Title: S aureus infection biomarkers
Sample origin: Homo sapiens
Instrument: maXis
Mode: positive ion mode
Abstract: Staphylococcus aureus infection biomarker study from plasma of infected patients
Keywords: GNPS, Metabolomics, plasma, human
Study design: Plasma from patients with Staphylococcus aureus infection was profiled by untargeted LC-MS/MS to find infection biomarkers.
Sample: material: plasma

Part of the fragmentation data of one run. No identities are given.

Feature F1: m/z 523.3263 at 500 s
523.326;100
184.074;40
521.302;19
467.259;7
465.253;5
185.076;4
256.005;4
264.265;4
274.007;4
86.095;3
167.001;3
436.225;3

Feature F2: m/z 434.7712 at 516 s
184.074;100
163.014;29
264.268;14
124.999;13
179.001;11
189.004;11
181.024;11
159.011;10
190.996;10
195.043;10
167.003;9
98.983;8
170.994;8
213.036;8

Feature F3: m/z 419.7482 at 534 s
184.073;100
163.015;53
125.000;33
189.007;20
131.000;19
183.029;19
185.008;14
157.013;13
181.027;11
169.013;11
136.999;10
167.039;10
186.994;10
358.168;10

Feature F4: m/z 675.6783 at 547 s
338.342;100
184.073;37
321.316;29
339.345;21
303.305;19
149.133;7
135.116;6
111.115;6
322.319;6
142.121;5
163.148;5
184.168;5
304.310;5
114.090;5

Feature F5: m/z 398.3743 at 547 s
338.344;100
321.317;66
97.101;66
121.100;53
149.131;51
303.305;47
135.112;45
93.069;44
109.099;38
184.073;36
107.087;34
95.084;33
114.090;31
128.105;28

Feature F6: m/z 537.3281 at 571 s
309.104;100
253.044;98
365.168;75
282.279;52
499.276;24
366.168;18
147.119;14
421.225;14
299.305;11
281.290;10
283.281;9
254.042;8
367.178;7
310.103;7

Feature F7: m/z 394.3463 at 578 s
394.348;100
134.095;16
184.074;11
262.253;6
135.097;4
124.997;3
264.264;3
323.257;3
149.023;2
282.223;2
185.073;1
322.260;1
355.251;1
236.231;1

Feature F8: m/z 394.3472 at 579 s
394.348;100
134.096;21
184.072;10
262.251;5
323.260;4
135.095;2
322.252;2
264.270;2
263.253;1
149.021;1
250.255;1
134.065;1
197.208;1
262.215;1

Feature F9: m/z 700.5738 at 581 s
264.269;100
184.073;42
265.272;21
252.268;14
282.277;11
520.514;8
502.495;5
521.508;4
283.281;4
504.511;3
253.277;3

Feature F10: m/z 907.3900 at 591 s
305.981;100
907.397;49
147.046;23
184.070;16
283.016;16
191.074;15
306.981;14
481.247;8
627.538;7
341.299;7
601.515;7
303.977;7
283.996;6
221.066;6

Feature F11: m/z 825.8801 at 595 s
184.073;100
147.043;15
825.877;10
133.085;8
235.105;5
185.078;4
195.042;4
186.079;4
239.087;4
437.240;4
823.355;4
823.523;4
313.113;3
146.068;3

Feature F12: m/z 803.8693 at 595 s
184.073;100
146.982;13
621.491;9
747.498;7
147.046;7
623.508;6
803.876;6
601.519;6
748.511;3
599.509;3
624.509;3
185.077;3
